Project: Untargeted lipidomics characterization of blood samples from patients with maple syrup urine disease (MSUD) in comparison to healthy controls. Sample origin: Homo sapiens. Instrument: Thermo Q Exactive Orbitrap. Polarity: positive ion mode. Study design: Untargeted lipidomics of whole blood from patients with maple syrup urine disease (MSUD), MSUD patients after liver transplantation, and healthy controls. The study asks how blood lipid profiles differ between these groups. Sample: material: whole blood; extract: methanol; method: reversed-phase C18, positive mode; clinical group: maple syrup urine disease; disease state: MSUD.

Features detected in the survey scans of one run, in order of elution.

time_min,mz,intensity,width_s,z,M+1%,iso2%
3.58,496.420,4.8e4,15,-,-,-
3.60,658.509,1.8e5,23,1,45,-
3.60,184.170,1.7e5,104,-,-,-
3.60,166.159,1.6e5,82,-,-,-
3.60,502.292,1.4e5,5,-,-,-
3.60,212.201,1.1e5,103,-,-,-
3.62,170.154,2.4e5,101,-,-,-
3.62,543.455,2.4e5,13,1,37,-
3.62,175.148,2.3e5,5,-,-,-
3.62,458.420,2.2e5,39,1,42,-
3.62,266.243,1.8e5,5,-,-,-
3.62,472.436,1.6e5,17,-,-,-
3.62,135.117,1.3e5,5,-,-,-
3.62,201.163,1.1e5,5,-,-,-
3.62,765.576,1.1e5,15,-,-,-
3.62,247.242,1.0e5,5,-,-,-
3.62,167.034,1.0e5,95,-,-,-
3.62,448.978,9.9e4,52,-,-,-
3.62,233.226,9.7e4,6,-,-,-
3.62,834.613,9.0e4,17,-,-,-
3.62,172.133,8.2e4,115,-,-,-
3.62,247.051,8.1e4,93,-,-,-
3.62,458.340,7.8e4,10,-,-,-
3.62,814.627,7.0e4,24,-,-,-
3.62,154.159,7.0e4,91,-,-,-
3.62,455.387,6.9e4,9,-,-,-
3.62,769.673,5.6e4,17,-,-,-
3.62,139.095,5.0e4,48,-,-,-
3.64,438.379,2.4e5,101,-,-,-
3.64,141.139,2.4e5,99,-,-,-
3.64,152.143,1.9e5,91,-,-,-
3.64,473.377,1.6e5,9,1,42,-
3.64,464.316,1.6e5,35,-,-,-
3.64,343.295,1.6e5,99,-,-,-
3.64,138.128,1.5e5,93,-,-,-
3.64,478.332,1.1e5,26,-,-,-
3.64,136.112,1.1e5,85,-,-,-
3.64,464.431,1.1e5,14,-,-,-
3.64,594.493,1.1e5,55,-,-,-
3.64,790.588,9.9e4,15,-,-,-
3.64,269.186,9.7e4,113,-,-,-
3.64,638.520,9.5e4,28,-,-,-
3.64,238.212,9.3e4,9,-,-,-
3.64,405.300,9.0e4,111,-,-,-
3.64,198.149,7.0e4,106,-,-,-
3.64,548.467,6.2e4,19,-,-,-
3.64,181.170,4.8e4,100,-,-,-
3.66,197.201,2.3e5,116,-,-,-
3.66,963.908,2.0e5,6,-,-,-
3.66,198.185,2.0e5,96,-,-,-
3.66,393.290,1.7e5,100,-,-,-
3.66,226.217,1.1e5,119,-,-,-
3.66,169.086,1.1e5,104,-,-,-
3.66,158.154,9.3e4,114,-,-,-
3.66,327.008,9.1e4,120,-,-,-
3.66,316.321,7.1e4,34,-,-,-
3.66,751.561,4.8e4,6,-,-,-
3.68,251.128,7.7e4,103,-,-,-
3.70,264.145,7.9e4,113,-,-,-
3.70,432.238,3.5e4,63,-,-,-
3.72,429.372,2.4e5,7,-,-,-
3.72,171.102,7.9e4,108,-,-,-
3.72,163.075,4.4e4,67,-,-,-
3.72,433.005,4.0e4,73,-,-,-
3.72,716.524,3.7e4,50,-,-,-
3.72,255.159,3.4e4,67,-,-,-
3.72,741.526,3.0e4,39,-,-,-
3.72,327.078,2.9e4,66,-,-,-
3.72,470.350,2.4e4,25,-,-,-
3.75,923.880,9.5e4,8,-,-,-
3.75,366.373,3.6e4,64,-,-,-
3.75,232.154,2.9e4,68,-,-,-
3.75,242.139,2.6e4,63,-,-,-
3.75,241.143,2.5e4,62,-,-,-
3.75,136.940,2.4e4,26,-,-,-
3.77,950.905,1.1e5,10,-,-,-
3.77,238.093,8.2e4,93,-,-,-
3.77,157.086,2.5e4,63,-,-,-
3.77,314.147,2.0e4,25,-,-,-
3.79,399.326,2.3e4,59,-,-,-
3.79,253.180,2.0e4,12,-,-,-
3.81,349.237,3.0e4,60,-,-,-
3.81,310.310,2.4e4,33,-,-,-
3.81,479.335,2.2e4,13,-,-,-
3.83,185.117,2.5e4,63,-,-,-
3.83,203.092,2.2e4,62,-,-,-
3.83,618.421,1.9e4,8,-,-,-
3.86,244.191,2.8e4,66,-,-,-
3.86,276.144,1.9e4,56,-,-,-
3.88,299.258,2.9e4,64,-,-,-
3.88,517.420,2.4e4,7,-,-,-
3.88,756.634,2.3e4,22,-,-,-
3.88,387.180,2.0e4,9,-,-,-
3.88,832.241,1.8e4,8,-,-,-
3.90,849.291,2.2e4,31,-,-,-
3.90,231.123,1.9e4,9,-,-,-
3.90,416.215,1.7e4,8,-,-,-
3.94,226.180,3.2e4,64,-,-,-
3.94,391.263,2.0e4,21,-,-,-
3.94,590.390,1.8e4,13,-,-,-
4.01,240.228,3.0e4,41,-,-,-
4.01,672.542,2.1e4,7,-,-,-
4.01,688.498,1.9e4,21,-,-,-
4.03,476.358,2.7e4,63,-,-,-
4.03,267.159,1.9e4,17,-,-,-
4.05,413.362,3.0e4,59,-,-,-
4.05,199.097,2.8e4,59,-,-,-
4.05,228.210,2.0e4,16,-,-,-
4.05,503.335,2.0e4,9,-,-,-
4.07,472.357,8.8e4,56,-,-,-
4.07,352.321,2.1e4,18,-,-,-
4.07,306.155,1.9e4,10,-,-,-
4.07,269.175,1.8e4,24,-,-,-
4.07,277.128,1.8e4,17,-,-,-
4.10,500.388,2.6e4,51,-,-,-
4.10,503.416,2.6e4,58,-,-,-
4.10,618.421,2.4e4,17,-,-,-
4.10,610.542,2.0e4,18,-,-,-
4.10,576.374,1.8e4,12,-,-,-
4.10,515.008,1.7e4,9,-,-,-
4.12,458.341,7.2e4,54,-,-,-
4.12,700.572,3.5e4,64,-,-,-
4.12,345.229,3.5e4,62,-,-,-
4.12,727.576,2.9e4,62,-,-,-
4.12,441.372,2.4e4,51,-,-,-
4.12,1056.296,2.3e4,28,-,-,-
4.12,311.104,1.7e4,10,-,-,-
4.14,168.102,1.9e5,93,-,-,-
4.14,228.160,5.1e4,67,-,-,-
4.14,341.305,3.9e4,66,-,-,-
4.14,457.320,3.7e4,51,-,-,-
4.14,514.376,3.4e4,64,-,-,-
4.14,394.222,3.4e4,63,-,-,-
4.14,209.201,3.3e4,72,-,-,-
4.14,215.164,3.0e4,68,-,-,-
4.14,368.292,2.9e4,62,-,-,-
4.14,517.431,2.8e4,50,-,-,-
4.14,478.371,2.5e4,37,-,-,-
4.14,274.165,2.5e4,22,-,-,-
4.14,258.133,2.3e4,62,-,-,-
4.14,334.186,2.3e4,25,-,-,-
4.14,385.331,2.3e4,30,-,-,-
4.14,228.020,1.8e4,17,-,-,-
4.14,306.300,1.7e4,9,-,-,-
4.16,316.194,2.7e4,55,-,-,-
4.18,540.447,2.2e4,20,-,-,-
4.18,271.227,2.1e4,33,-,-,-
4.18,387.180,2.0e4,26,-,-,-
4.21,251.047,3.7e4,66,-,-,-
4.21,982.278,2.4e4,42,-,-,-
4.21,219.174,2.3e4,51,-,-,-
4.21,483.440,2.1e4,12,-,-,-
4.21,196.158,2.0e4,10,-,-,-
4.23,449.338,1.1e5,67,-,-,-
4.23,186.112,9.1e4,93,-,-,-
4.23,450.358,6.4e4,67,1,32,-
4.23,427.378,4.4e4,64,-,-,-
4.23,791.592,3.3e4,62,-,-,-
4.23,858.651,3.2e4,64,-,-,-
4.23,728.606,2.5e4,50,-,-,-
4.23,208.133,2.5e4,25,-,-,-
4.23,195.102,2.3e4,39,-,-,-
4.23,311.294,2.2e4,60,-,-,-
4.23,267.256,2.1e4,30,-,-,-
4.23,452.395,2.1e4,29,-,-,-
4.25,214.144,1.1e5,96,-,-,-
4.25,477.369,3.4e4,63,-,-,-
4.25,204.020,2.8e4,64,-,-,-
4.25,684.396,2.4e4,50,-,-,-
4.25,835.618,2.4e4,62,-,-,-
4.25,444.326,2.3e4,37,-,-,-
4.25,243.159,2.0e4,5,-,-,-
4.25,269.138,1.7e4,14,-,-,-
4.27,196.064,3.6e4,66,-,-,-
4.27,444.405,3.2e4,64,-,-,-
4.27,465.377,3.0e4,69,-,-,-
4.27,672.543,2.7e4,26,-,-,-
4.27,234.134,2.6e4,60,-,-,-
4.27,289.274,2.5e4,60,-,-,-
4.27,195.186,2.2e4,50,-,-,-
4.27,171.065,2.2e4,38,-,-,-
4.27,586.540,2.1e4,39,-,-,-
4.27,391.311,1.9e4,25,-,-,-
4.27,406.304,1.8e4,20,-,-,-
4.27,573.468,1.7e4,14,-,-,-
4.29,486.372,7.0e4,54,-,-,-
4.29,228.210,1.9e4,9,-,-,-
4.29,144.175,1.8e4,21,-,-,-
4.29,329.247,1.8e4,16,-,-,-
4.32,980.278,3.0e4,54,-,-,-
4.32,812.668,2.8e4,22,-,-,-
4.32,683.549,2.7e4,59,-,-,-
4.32,646.454,2.7e4,56,-,-,-
4.32,590.390,2.5e4,22,-,-,-
4.32,515.008,2.2e4,8,-,-,-
4.32,479.335,2.0e4,12,-,-,-
4.32,681.484,2.0e4,8,-,-,-
4.32,399.251,2.0e4,8,-,-,-
4.34,358.241,1.0e5,64,1,29,-
4.34,354.277,2.7e4,58,-,-,-
4.34,260.149,2.6e4,62,-,-,-
4.34,265.143,2.5e4,35,-,-,-
4.34,318.191,2.4e4,66,-,-,-
4.34,552.484,2.3e4,20,-,-,-
4.34,811.604,2.2e4,20,-,-,-
4.36,344.226,1.3e5,66,-,-,-
4.36,465.319,2.7e4,66,-,-,-
4.36,902.676,2.6e4,59,-,-,-
4.40,618.421,2.0e4,16,-,-,-
4.42,1055.297,2.5e4,38,-,-,-
4.42,424.363,2.4e4,42,-,-,-
4.42,302.196,2.3e4,59,-,-,-
4.42,171.157,2.2e4,43,-,-,-
4.42,161.154,2.2e4,29,-,-,-
4.42,199.999,2.0e4,16,-,-,-
4.45,443.305,5.7e4,46,-,-,-
4.45,473.360,2.7e4,50,-,-,-
4.45,311.104,2.2e4,28,-,-,-
4.45,414.270,2.1e4,8,-,-,-
4.45,326.254,2.1e4,9,-,-,-
4.45,715.591,2.0e4,22,-,-,-
4.45,272.258,1.9e4,21,-,-,-
4.45,269.211,1.8e4,17,-,-,-
4.45,271.227,1.8e4,18,-,-,-
4.45,267.159,1.7e4,8,-,-,-
4.47,429.240,7.3e4,68,1,34,-
4.47,364.256,2.0e4,8,-,-,-
4.47,756.635,2.0e4,16,-,-,-
4.47,210.149,2.0e4,33,-,-,-
4.47,199.169,1.7e4,13,-,-,-
4.47,377.211,1.6e4,12,-,-,-
4.49,163.169,3.7e4,35,-,-,-
4.49,540.446,2.0e4,17,-,-,-
4.49,849.291,1.8e4,7,-,-,-
4.49,584.472,1.7e4,17,-,-,-
4.49,169.122,1.6e4,14,-,-,-
4.51,536.390,2.8e4,60,-,-,-
4.51,193.006,2.5e4,47,-,-,-
4.51,632.437,1.9e4,14,-,-,-
4.51,216.159,1.7e4,16,-,-,-
4.56,218.943,3.1e4,35,-,-,-
4.56,441.298,2.7e4,33,-,-,-
4.56,551.471,2.3e4,13,-,-,-
4.56,815.631,2.2e4,28,-,-,-
4.56,517.420,1.9e4,17,-,-,-
4.56,158.173,1.9e4,9,-,-,-
4.56,558.473,1.8e4,7,-,-,-
4.58,330.210,9.2e4,66,-,-,-
4.58,343.154,2.2e4,25,-,-,-
4.60,946.702,2.1e4,24,-,-,-
4.60,274.165,2.0e4,20,-,-,-
4.60,241.180,1.7e4,14,-,-,-
4.64,351.002,2.9e4,43,-,-,-
4.64,639.524,2.4e4,59,-,-,-
4.64,562.929,2.3e4,25,-,-,-
4.64,576.374,2.0e4,13,-,-,-
4.64,479.335,1.9e4,8,-,-,-
4.66,290.081,6.9e4,69,-,-,-
4.66,429.289,5.9e4,51,-,-,-
4.66,200.128,3.2e4,69,-,-,-
4.66,469.405,2.8e4,55,-,-,-
4.66,300.290,2.5e4,63,-,-,-
4.66,492.366,2.5e4,5,-,-,-
4.66,922.667,2.3e4,58,-,-,-
4.66,512.416,2.3e4,50,-,-,-
4.66,399.250,2.2e4,14,-,-,-
4.66,425.362,2.1e4,12,-,-,-
4.66,139.039,1.9e4,14,-,-,-
4.66,348.202,1.9e4,9,-,-,-
4.66,628.959,1.8e4,16,-,-,-
4.66,141.091,1.8e4,17,-,-,-
4.69,237.149,2.1e4,13,-,-,-
4.71,144.175,2.0e4,12,-,-,-
4.73,516.209,9.6e4,56,1,30,-
4.73,450.341,3.5e4,63,-,-,-
4.73,156.150,3.5e4,72,-,-,-
4.73,399.358,2.4e4,50,-,-,-
4.75,256.184,1.4e5,41,-,-,-
4.75,340.124,1.0e5,8,-,-,-
4.75,360.150,8.6e4,7,-,-,-
4.75,430.389,6.0e4,47,-,-,-
4.75,304.300,5.5e4,8,-,-,-
4.75,402.358,4.7e4,7,-,-,-
4.75,326.378,3.5e4,13,-,-,-
4.75,591.387,3.4e4,51,-,-,-
4.75,635.413,3.3e4,26,-,-,-
4.75,344.299,3.2e4,59,-,-,-
4.75,212.197,3.0e4,58,-,-,-
4.75,146.154,2.9e4,55,-,-,-
4.75,503.334,2.9e4,38,-,-,-
4.75,550.628,2.9e4,54,-,-,-
4.75,679.439,2.7e4,7,-,-,-
4.75,382.171,2.6e4,9,-,-,-
4.75,158.173,2.3e4,14,-,-,-
4.75,817.707,2.3e4,9,-,-,-
4.75,228.210,2.0e4,8,-,-,-
4.75,197.178,1.8e4,7,-,-,-
4.77,200.059,2.2e5,7,-,-,-
4.77,235.238,1.9e5,7,-,-,-
4.77,260.117,1.8e5,7,-,-,-
4.77,219.090,1.3e5,7,-,-,-
4.77,361.053,1.3e5,8,-,-,-
4.77,279.148,1.0e5,5,-,-,-
4.77,249.254,1.0e5,5,-,-,-
4.77,199.999,7.7e4,5,-,-,-
4.77,332.331,7.1e4,12,-,-,-
4.77,241.086,6.0e4,5,-,-,-
4.77,202.092,5.6e4,9,-,-,-
4.77,218.032,5.6e4,5,-,-,-
4.77,262.150,5.1e4,47,-,-,-
4.77,487.361,4.0e4,7,-,-,-
4.77,547.361,3.2e4,41,-,-,-
4.77,783.572,2.3e4,8,-,-,-
4.80,139.988,2.0e5,7,-,-,-
4.80,181.014,1.7e5,5,-,-,-
4.80,200.997,1.5e5,7,-,-,-
4.80,284.331,1.4e5,7,-,-,-
4.80,368.425,1.2e5,8,1,26,-
4.80,365.106,1.2e5,7,-,-,-
4.80,331.209,8.8e4,12,-,-,-
4.80,413.266,8.6e4,71,-,-,-
4.80,339.140,8.2e4,7,-,-,-
4.80,141.983,8.0e4,7,-,-,-
4.80,342.337,7.4e4,9,-,-,-
4.80,150.128,7.4e4,8,-,-,-
4.80,357.147,6.7e4,5,-,-,-
4.80,225.108,6.6e4,5,-,-,-
4.80,164.128,6.3e4,10,-,-,-
4.80,366.337,6.2e4,9,-,-,-
4.80,181.029,6.0e4,5,-,-,-
4.80,263.134,5.8e4,5,-,-,-
4.80,443.334,5.4e4,10,-,-,-
4.80,230.248,3.9e4,71,-,-,-
4.80,370.368,3.9e4,7,-,-,-
4.80,129.102,3.6e4,5,-,-,-
4.80,245.139,3.5e4,51,-,-,-
4.80,340.394,3.4e4,7,-,-,-
4.80,368.353,3.1e4,7,-,-,-
4.80,399.308,2.9e4,5,-,-,-
4.80,390.337,2.0e4,5,-,-,-
4.80,317.194,1.6e4,5,-,-,-
4.80,329.194,1.6e4,7,-,-,-
4.82,146.165,2.2e5,5,-,-,-
4.82,233.150,1.4e5,5,-,-,-
4.82,158.165,5.6e4,7,-,-,-
4.82,371.997,5.5e4,4,-,-,-
4.82,305.157,2.9e4,8,-,-,-
4.84,350.015,1.7e5,7,-,-,-
4.84,261.131,1.3e5,9,-,-,-
4.84,349.018,1.0e5,8,-,-,-
4.84,351.013,3.4e4,8,-,-,-
4.84,227.223,2.7e4,5,-,-,-
4.84,515.008,2.2e4,25,-,-,-
4.84,724.527,1.4e4,5,-,-,-
4.86,149.129,5.1e4,4,-,-,-
4.86,133.134,3.9e4,5,-,-,-
4.86,768.553,3.0e4,9,1,50,-
4.86,247.166,2.5e4,9,-,-,-
